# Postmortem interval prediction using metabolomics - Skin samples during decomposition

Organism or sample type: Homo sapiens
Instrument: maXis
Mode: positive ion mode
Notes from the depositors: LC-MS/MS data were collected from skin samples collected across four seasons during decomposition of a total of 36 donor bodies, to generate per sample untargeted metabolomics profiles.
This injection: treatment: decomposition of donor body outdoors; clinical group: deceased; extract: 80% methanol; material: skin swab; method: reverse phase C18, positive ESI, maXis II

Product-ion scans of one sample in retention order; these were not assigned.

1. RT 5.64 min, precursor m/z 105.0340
peak_mz  Abundance
95.041  15
105.032  100

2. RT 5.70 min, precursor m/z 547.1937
peak_mz  Abundance
105.031  5
233.076  21
234.078  4
335.212  8
337.104  100
338.047  4
338.109  36
339.118  4
545.368  10
545.404  9

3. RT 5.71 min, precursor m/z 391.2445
peak_mz  Abundance
163.084  17
195.068  37
261.117  15
315.184  15
321.180  18
325.156  15
337.094  14
356.203  14
389.179  17
391.241  100

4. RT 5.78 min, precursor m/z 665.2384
peak_mz  Abundance
337.070  31
337.104  100
338.102  28
351.117  81
352.080  16
352.125  27
368.188  7
371.202  7
663.359  17
663.420  30

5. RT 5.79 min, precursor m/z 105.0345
peak_mz  Abundance
82.032  12
105.035  100

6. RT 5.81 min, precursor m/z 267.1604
peak_mz  Abundance
97.103  16
98.964  41
116.995  28
151.139  18
155.044  21
156.128  13
211.039  16
211.065  23
211.110  16
267.157  100

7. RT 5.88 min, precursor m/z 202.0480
peak_mz  Abundance
85.091  18
110.917  17
163.078  16
200.174  14
202.050  100

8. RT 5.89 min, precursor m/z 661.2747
peak_mz  Abundance
235.029  19
291.078  9
319.170  9
335.192  7
337.105  54
338.113  11
347.162  100
350.192  8
365.132  13
658.367  10

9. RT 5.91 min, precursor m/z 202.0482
peak_mz  Abundance
93.069  4
110.108  12
178.992  12
202.048  100

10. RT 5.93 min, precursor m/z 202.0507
peak_mz  Abundance
183.132  94
184.082  79
199.067  100

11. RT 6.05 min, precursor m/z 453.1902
peak_mz  Abundance
89.044  5
213.110  4
249.039  4
267.119  4
295.057  10
311.053  7
338.206  5
375.307  4
433.319  6
453.189  100

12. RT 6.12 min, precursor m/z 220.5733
peak_mz  Abundance
105.038  70
106.034  12
160.993  17
163.076  100
164.073  10
178.999  14
203.139  19
209.074  16
212.963  9
216.011  9

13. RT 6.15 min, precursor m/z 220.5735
peak_mz  Abundance
99.080  16
104.959  18
105.033  95
106.008  10
163.077  100
197.010  12
208.949  11
215.020  20
215.034  16
219.011  13

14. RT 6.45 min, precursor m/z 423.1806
peak_mz  Abundance
126.060  3
239.165  3
301.142  3
407.334  6
420.259  3
421.180  4
421.219  13
421.286  4
421.323  3
423.175  100

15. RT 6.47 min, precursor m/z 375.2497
peak_mz  Abundance
149.089  3
163.078  5
177.076  4
177.095  4
195.086  3
195.124  6
233.184  3
249.076  3
371.213  5
375.248  100

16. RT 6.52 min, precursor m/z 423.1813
peak_mz  Abundance
133.087  4
177.113  4
182.057  3
239.157  3
271.269  4
301.138  8
323.125  3
421.263  3
421.355  12
423.186  100

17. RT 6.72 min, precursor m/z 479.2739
peak_mz  Abundance
137.003  16
191.012  20
219.005  100
283.173  12
293.082  14
349.135  27
405.198  23
423.215  22
465.383  31
479.270  87

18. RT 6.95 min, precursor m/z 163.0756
peak_mz  Abundance
105.033  46
163.075  100

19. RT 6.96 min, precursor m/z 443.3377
peak_mz  Abundance
111.110  2
179.062  2
193.126  2
211.150  2
233.074  3
271.164  2
315.098  3
441.291  2
441.324  2
443.335  100

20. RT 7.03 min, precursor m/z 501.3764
peak_mz  Abundance
117.092  4
175.143  3
211.128  4
234.110  3
252.169  4
261.067  3
271.209  4
399.333  4
483.367  4
501.375  100

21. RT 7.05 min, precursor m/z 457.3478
peak_mz  Abundance
123.119  4
163.083  6
197.013  4
271.086  4
325.284  5
327.143  7
424.208  4
437.336  4
455.364  9
457.351  100

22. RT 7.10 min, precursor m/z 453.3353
peak_mz  Abundance
133.087  4
205.166  6
229.159  4
233.161  6
395.211  6
435.320  6
435.364  9
451.150  7
451.266  100
453.334  19

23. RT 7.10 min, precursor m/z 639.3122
peak_mz  Abundance
133.078  10
182.093  10
325.144  19
325.199  100
326.202  21
337.055  20
337.104  97
338.098  20
385.184  10
637.431  21

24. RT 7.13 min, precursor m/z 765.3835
peak_mz  Abundance
177.085  3
337.042  6
337.105  43
338.111  11
395.202  3
451.266  100
452.271  20
453.246  6
453.273  5
465.339  4

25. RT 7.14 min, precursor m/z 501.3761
peak_mz  Abundance
187.141  6
217.097  6
233.079  6
243.101  9
261.112  20
279.741  5
315.026  5
482.355  6
499.285  9
501.370  100

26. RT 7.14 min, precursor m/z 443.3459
peak_mz  Abundance
93.072  13
149.063  17
169.096  11
179.067  14
233.066  13
243.181  10
257.187  16
396.326  11
424.343  11
443.341  100

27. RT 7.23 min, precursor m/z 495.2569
peak_mz  Abundance
261.104  10
315.224  9
327.061  11
383.120  12
439.149  13
439.204  12
475.339  8
479.396  11
493.330  26
495.258  100

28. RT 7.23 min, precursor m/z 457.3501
peak_mz  Abundance
191.176  11
197.011  8
215.017  11
269.222  7
271.070  10
327.141  11
395.330  6
437.328  7
439.356  6
457.350  100

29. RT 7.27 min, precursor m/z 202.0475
peak_mz  Abundance
102.096  23
142.080  10
202.048  100

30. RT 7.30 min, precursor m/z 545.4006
peak_mz  Abundance
185.121  2
202.118  1
233.068  1
336.994  2
337.104  24
338.099  4
393.175  1
429.401  2
479.428  2
545.402  100

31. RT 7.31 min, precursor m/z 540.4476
peak_mz  Abundance
177.118  16
233.084  20
300.893  15
421.316  15
523.354  16
523.403  53
524.409  27
525.373  17
537.362  17
540.447  100

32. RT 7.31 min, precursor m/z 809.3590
peak_mz  Abundance
169.127  11
179.074  10
337.100  34
338.103  11
491.316  12
495.255  100
496.214  11
496.257  20
497.265  13
750.298  10

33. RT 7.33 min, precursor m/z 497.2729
peak_mz  Abundance
283.179  5
385.154  5
386.151  5
441.076  4
441.210  30
442.207  5
479.388  23
480.399  8
495.248  7
497.269  100

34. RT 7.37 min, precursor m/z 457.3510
peak_mz  Abundance
165.068  11
187.106  9
191.172  8
327.289  9
342.336  9
355.224  8
421.335  11
439.348  12
455.337  21
457.350  100

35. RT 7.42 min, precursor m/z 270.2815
peak_mz  Abundance
83.086  4
88.072  3
102.089  3
137.981  1
196.080  3
251.235  2
253.100  2
270.278  100

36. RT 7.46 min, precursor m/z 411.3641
peak_mz  Abundance
112.086  24
121.099  24
157.103  26
167.181  24
173.138  22
177.127  22
207.213  25
296.236  22
393.317  43
411.363  100

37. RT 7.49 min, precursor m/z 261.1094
peak_mz  Abundance
130.092  63
184.102  93
212.246  100

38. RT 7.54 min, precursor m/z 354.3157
peak_mz  Abundance
181.160  45
252.123  41
255.228  36
319.242  31
331.292  100
332.318  34
336.300  40
349.306  32
349.940  45
352.178  36

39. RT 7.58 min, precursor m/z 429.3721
peak_mz  Abundance
95.055  12
107.086  14
253.201  14
309.254  16
393.273  13
393.347  27
411.314  13
411.353  39
412.356  14
429.367  100

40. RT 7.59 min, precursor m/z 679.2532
peak_mz  Abundance
117.089  3
231.099  2
257.023  3
337.102  52
338.076  3
338.108  13
365.135  100
366.139  32
367.160  3
677.151  3

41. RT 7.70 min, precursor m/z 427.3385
peak_mz  Abundance
78.054  3
95.083  3
109.059  4
127.114  4
207.209  6
257.179  4
393.340  4
411.329  4
425.308  4
427.337  100

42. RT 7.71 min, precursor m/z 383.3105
peak_mz  Abundance
257.231  6
265.251  4
282.253  6
313.303  4
335.209  4
342.209  5
366.371  8
381.084  6
381.251  15
383.308  100

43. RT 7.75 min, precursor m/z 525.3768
peak_mz  Abundance
107.077  5
155.137  6
195.120  6
211.100  6
214.166  6
318.213  6
325.130  5
523.325  18
523.384  16
525.381  100

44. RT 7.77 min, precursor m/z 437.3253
peak_mz  Abundance
95.090  65
173.131  86
179.110  60
233.215  75
281.256  58
311.290  63
312.248  63
324.266  100
341.168  52
435.350  63

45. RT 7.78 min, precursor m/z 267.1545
peak_mz  Abundance
247.250  100
250.155  42
265.219  66
265.240  43

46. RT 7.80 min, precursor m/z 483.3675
peak_mz  Abundance
125.094  9
139.062  7
171.098  9
189.115  9
211.125  6
245.152  7
247.202  6
462.366  7
481.342  6
483.362  100

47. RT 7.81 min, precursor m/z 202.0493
peak_mz  Abundance
107.072  18
202.048  100

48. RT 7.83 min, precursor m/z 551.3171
peak_mz  Abundance
251.174  4
266.234  4
383.215  3
450.251  3
477.238  5
528.931  3
549.238  4
549.303  16
549.375  8
551.315  100

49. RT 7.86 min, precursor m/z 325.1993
peak_mz  Abundance
219.005  3
228.142  3
267.217  4
283.255  4
298.039  5
305.116  4
309.290  4
323.221  3
323.279  4
325.200  100

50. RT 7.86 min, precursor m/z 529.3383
peak_mz  Abundance
245.141  26
251.055  76
252.059  25
269.066  100
287.079  25
325.130  67
353.209  24
381.190  84
455.268  28
509.385  28

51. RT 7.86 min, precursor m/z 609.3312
peak_mz  Abundance
175.127  9
183.136  11
355.096  10
437.321  12
479.259  11
497.194  14
553.283  16
571.354  12
607.441  9
609.325  100

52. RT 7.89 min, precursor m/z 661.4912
peak_mz  Abundance
99.070  50
117.091  100
130.057  59
173.129  41
175.139  64
224.125  50
227.128  67
265.143  46
445.301  46
610.312  43

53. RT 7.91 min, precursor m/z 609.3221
peak_mz  Abundance
143.080  67
265.248  71
267.107  71
269.142  80
279.236  100
293.199  80
335.191  70
498.194  71
553.186  70
607.382  70

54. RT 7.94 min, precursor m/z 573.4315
peak_mz  Abundance
139.067  11
221.119  13
261.107  13
337.105  35
365.010  12
365.134  25
366.123  10
423.332  15
497.208  12
573.437  100

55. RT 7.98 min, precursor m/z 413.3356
peak_mz  Abundance
112.123  17
121.106  19
135.065  15
135.116  25
275.267  53
385.348  21
395.303  19
396.333  13
411.304  28
413.334  100

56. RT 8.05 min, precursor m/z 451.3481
peak_mz  Abundance
175.150  48
184.203  44
189.161  98
201.162  100
203.183  48
205.172  38
247.173  78
261.161  62
391.337  64
449.342  72

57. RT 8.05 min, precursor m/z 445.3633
peak_mz  Abundance
93.068  34
177.167  50
187.110  30
202.973  31
225.169  32
259.028  38
313.305  40
389.176  34
443.242  34
443.324  100

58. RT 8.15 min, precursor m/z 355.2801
peak_mz  Abundance
95.074  7
142.126  12
229.176  7
303.288  11
313.283  11
331.276  16
331.306  21
332.255  8
333.278  12
355.281  100

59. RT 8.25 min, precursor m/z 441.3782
peak_mz  Abundance
95.081  46
123.116  49
177.160  68
179.140  77
245.195  43
247.171  45
349.166  41
423.361  38
425.381  68
439.346  100

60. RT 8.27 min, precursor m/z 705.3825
peak_mz  Abundance
117.088  53
163.073  50
261.104  57
331.653  64
361.151  100
364.178  46
365.135  53
649.257  49
702.524  50
703.531  65

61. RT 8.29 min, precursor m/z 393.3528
peak_mz  Abundance
81.068  66
83.083  100
105.069  35
139.145  60
171.116  57
187.150  44
227.179  37
253.179  48
253.201  42
309.254  60

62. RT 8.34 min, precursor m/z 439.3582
peak_mz  Abundance
95.084  55
159.126  69
187.152  61
191.179  60
203.188  50
233.155  56
309.230  53
420.331  50
421.344  52
437.338  100

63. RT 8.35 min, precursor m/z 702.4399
peak_mz  Abundance
163.069  25
175.136  29
209.015  36
221.000  30
267.005  39
295.009  100
313.010  37
425.141  40
525.270  33
611.337  33

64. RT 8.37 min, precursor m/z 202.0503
peak_mz  Abundance
200.974  14
201.106  10
202.050  100
202.139  16

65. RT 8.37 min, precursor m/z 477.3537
peak_mz  Abundance
234.113  9
234.165  10
246.173  8
311.282  12
337.087  10
373.186  9
434.339  9
437.342  8
457.314  11
477.357  100

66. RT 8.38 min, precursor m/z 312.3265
peak_mz  Abundance
88.067  8
131.090  9
149.061  12
267.181  6
312.324  100

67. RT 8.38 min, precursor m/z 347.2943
peak_mz  Abundance
127.877  25
249.260  47
263.166  100
330.151  57

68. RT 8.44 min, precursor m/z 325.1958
peak_mz  Abundance
162.102  73
171.110  40
203.133  100
229.199  73
267.133  55
269.117  76
285.280  82
307.190  89
323.258  50
323.317  32

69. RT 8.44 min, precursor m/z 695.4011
peak_mz  Abundance
119.097  24
175.124  33
237.185  25
349.236  25
419.201  25
593.340  32
621.321  23
692.500  26
693.453  28
695.393  100

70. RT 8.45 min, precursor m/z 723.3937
peak_mz  Abundance
499.143  4
521.264  4
555.157  4
555.200  5
556.214  4
611.263  8
667.311  12
668.317  6
721.422  4
723.391  100

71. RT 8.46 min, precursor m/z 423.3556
peak_mz  Abundance
148.120  43
189.151  40
257.192  42
283.243  43
327.235  43
327.279  65
328.267  86
403.357  51
403.379  45
421.356  100

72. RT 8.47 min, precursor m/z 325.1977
peak_mz  Abundance
125.095  6
185.129  5
205.159  6
323.144  8
325.198  100

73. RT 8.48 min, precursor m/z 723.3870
peak_mz  Abundance
231.204  6
248.071  5
275.055  5
291.229  8
337.099  6
432.123  5
521.258  8
611.252  7
667.330  12
723.389  100

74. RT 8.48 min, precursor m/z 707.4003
peak_mz  Abundance
179.037  22
203.119  19
275.030  19
287.078  19
296.953  25
365.130  100
366.138  23
534.273  24
705.102  19
707.399  94

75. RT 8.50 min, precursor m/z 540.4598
peak_mz  Abundance
95.085  11
139.105  10
174.105  10
177.162  11
282.305  9
356.081  9
522.446  15
523.467  9
537.399  13
540.465  100

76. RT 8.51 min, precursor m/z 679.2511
peak_mz  Abundance
163.065  8
175.133  15
313.206  12
337.101  48
338.099  9
365.138  100
366.129  10
407.315  8
506.328  8
677.488  9

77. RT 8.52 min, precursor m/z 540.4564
peak_mz  Abundance
125.965  15
158.110  12
174.101  18
241.148  12
522.324  12
522.437  18
524.362  12
537.516  14
538.547  17
540.460  100

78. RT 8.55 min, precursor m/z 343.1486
peak_mz  Abundance
105.023  19
163.044  25
163.073  100
164.076  9
176.813  5
341.212  10

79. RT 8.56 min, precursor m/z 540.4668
peak_mz  Abundance
141.079  13
163.137  14
167.100  12
174.115  19
197.194  11
282.281  24
378.337  12
497.279  12
523.474  11
540.463  100

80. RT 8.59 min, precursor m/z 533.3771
peak_mz  Abundance
115.066  60
163.134  50
181.124  88
212.131  71
247.108  54
269.176  37
278.216  62
313.280  39
480.553  52
531.403  100

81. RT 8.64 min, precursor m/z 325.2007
peak_mz  Abundance
88.078  7
102.085  9
143.109  7
223.141  10
238.171  9
269.139  7
285.256  11
306.029  7
323.182  11
325.198  100

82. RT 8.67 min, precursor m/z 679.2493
peak_mz  Abundance
127.070  9
153.090  10
337.107  63
365.087  20
365.134  100
366.138  27
577.388  9
677.350  9
677.453  30
677.515  11

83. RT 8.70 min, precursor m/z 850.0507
peak_mz  Abundance
99.078  23
115.070  30
133.082  26
343.125  21
570.383  24
676.000  29
807.868  44
807.996  100
808.998  28
847.575  27

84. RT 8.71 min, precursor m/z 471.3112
peak_mz  Abundance
87.037  6
97.067  6
109.101  7
125.136  4
167.175  5
173.098  6
433.394  5
453.289  5
469.360  7
471.309  100

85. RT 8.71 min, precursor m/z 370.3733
peak_mz  Abundance
93.059  67
109.096  66
210.197  100
242.187  53
321.282  26
322.305  29
323.789  25
353.373  49
355.245  55
368.350  32

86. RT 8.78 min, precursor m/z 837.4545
peak_mz  Abundance
309.131  6
505.206  9
579.284  6
636.586  6
653.576  11
725.328  10
781.396  15
782.373  6
835.469  14
837.457  100

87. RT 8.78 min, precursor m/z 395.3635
peak_mz  Abundance
121.098  49
130.075  26
145.105  51
161.133  30
173.133  32
183.110  40
245.230  36
329.330  31
393.338  53
395.364  100

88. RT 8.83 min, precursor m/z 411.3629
peak_mz  Abundance
97.099  7
107.085  9
111.108  7
139.104  7
152.090  10
173.141  11
274.235  7
275.278  11
395.362  15
411.363  100

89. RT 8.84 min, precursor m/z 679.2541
peak_mz  Abundance
327.084  12
337.106  58
365.056  11
365.133  100
366.143  28
495.261  26
551.337  17
607.393  14
663.451  26
664.461  16

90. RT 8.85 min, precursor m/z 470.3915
peak_mz  Abundance
195.142  17
217.153  11
257.195  12
393.329  12
411.376  11
412.368  22
429.374  100
430.367  44
431.387  12
447.389  14

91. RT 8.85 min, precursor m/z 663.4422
peak_mz  Abundance
327.073  40
383.143  100
439.202  50
495.234  49
495.267  58
496.267  49
551.327  27
553.327  26
607.396  55
608.388  25

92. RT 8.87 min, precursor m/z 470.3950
peak_mz  Abundance
289.282  21
299.211  22
327.258  23
367.347  22
409.295  29
412.366  21
429.383  100
430.363  24
431.386  21
467.425  23

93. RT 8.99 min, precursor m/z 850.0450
peak_mz  Abundance
201.122  22
283.267  95
284.263  20
339.117  16
361.270  17
365.128  17
412.383  17
483.345  19
808.006  100
847.577  18

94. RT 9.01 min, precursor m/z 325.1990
peak_mz  Abundance
85.059  36
117.082  55
215.107  100
323.180  63

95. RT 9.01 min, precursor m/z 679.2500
peak_mz  Abundance
271.156  6
337.046  6
337.112  43
365.094  22
365.138  100
366.145  27
367.137  8
383.137  7
439.213  7
663.460  8

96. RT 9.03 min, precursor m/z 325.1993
peak_mz  Abundance
223.125  6
253.165  8
296.211  10
307.209  9
323.214  10
325.196  100

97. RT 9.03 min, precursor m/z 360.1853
peak_mz  Abundance
105.032  24
139.160  9
163.077  100
164.075  32
192.961  9
203.124  11
303.223  4
313.188  5
342.304  8
343.164  9

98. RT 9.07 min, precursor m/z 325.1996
peak_mz  Abundance
88.016  13
213.051  11
225.185  10
269.134  7
284.250  10
309.204  5
323.149  11
325.202  100

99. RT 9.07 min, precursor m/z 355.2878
peak_mz  Abundance
161.138  82
190.877  23
337.180  100
353.250  58
353.359  53

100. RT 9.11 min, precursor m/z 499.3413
peak_mz  Abundance
112.051  8
119.084  8
215.093  9
245.133  7
259.096  10
272.222  7
455.386  8
461.437  7
491.654  7
499.346  100

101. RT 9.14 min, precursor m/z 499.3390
peak_mz  Abundance
215.090  4
357.335  8
384.078  5
457.278  5
459.326  13
465.362  8
496.410  13
497.322  6
497.408  12
499.338  100

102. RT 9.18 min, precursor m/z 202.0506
peak_mz  Abundance
167.092  11
202.049  100

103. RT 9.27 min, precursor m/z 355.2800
peak_mz  Abundance
175.134  9
355.277  100

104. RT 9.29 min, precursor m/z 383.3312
peak_mz  Abundance
89.052  7
107.085  7
198.143  7
219.197  8
295.312  6
322.273  6
365.364  7
367.276  9
381.144  8
383.333  100

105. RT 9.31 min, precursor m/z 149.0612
peak_mz  Abundance
106.034  100
116.927  47

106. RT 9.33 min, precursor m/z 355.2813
peak_mz  Abundance
249.142  24
283.028  11
310.303  10
313.116  5
325.369  14
353.203  9
353.255  14
355.278  100

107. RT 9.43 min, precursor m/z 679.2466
peak_mz  Abundance
283.256  18
337.107  45
338.104  10
365.073  11
365.135  100
366.141  28
676.539  9
676.605  14
677.470  10
677.533  11

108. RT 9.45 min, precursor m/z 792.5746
peak_mz  Abundance
185.147  20
227.173  21
249.247  18
309.278  100
310.292  21
311.272  18
329.728  24
377.130  20
790.593  25
790.685  76

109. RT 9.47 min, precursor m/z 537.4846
peak_mz  Abundance
105.057  8
107.073  8
125.138  7
175.143  9
181.167  9
199.165  10
235.166  7
245.235  8
493.343  8
537.490  100

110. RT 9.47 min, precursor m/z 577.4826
peak_mz  Abundance
179.141  11
206.044  10
233.070  10
249.183  12
292.258  8
319.214  16
337.016  11
575.449  13
575.497  9
577.476  100

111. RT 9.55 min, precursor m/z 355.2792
peak_mz  Abundance
217.199  27
228.160  21
253.947  16
335.330  23
355.274  100

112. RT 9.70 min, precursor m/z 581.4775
peak_mz  Abundance
127.112  23
229.201  40
262.249  83
263.258  26
281.225  23
337.101  24
562.524  63
563.495  30
579.513  24
581.481  100

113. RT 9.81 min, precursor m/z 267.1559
peak_mz  Abundance
201.950  100

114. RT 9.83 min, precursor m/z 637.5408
peak_mz  Abundance
81.024  9
175.100  9
325.190  16
337.110  17
389.250  14
635.357  10
635.387  11
635.456  11
635.542  23
637.534  100

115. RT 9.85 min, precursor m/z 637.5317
peak_mz  Abundance
81.021  10
233.174  10
325.178  10
332.225  12
367.242  8
446.278  8
505.305  8
635.477  9
635.515  8
637.531  100

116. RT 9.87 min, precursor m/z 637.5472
peak_mz  Abundance
115.072  53
117.092  44
118.084  34
157.115  35
233.153  65
325.203  100
337.096  95
505.338  63
563.383  88
635.522  43

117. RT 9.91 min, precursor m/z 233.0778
peak_mz  Abundance
232.786  3
233.041  12
233.077  100
233.120  4

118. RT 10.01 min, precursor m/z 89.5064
peak_mz  Abundance
77.998  20
86.955  11
87.003  100
87.056  8
88.003  8
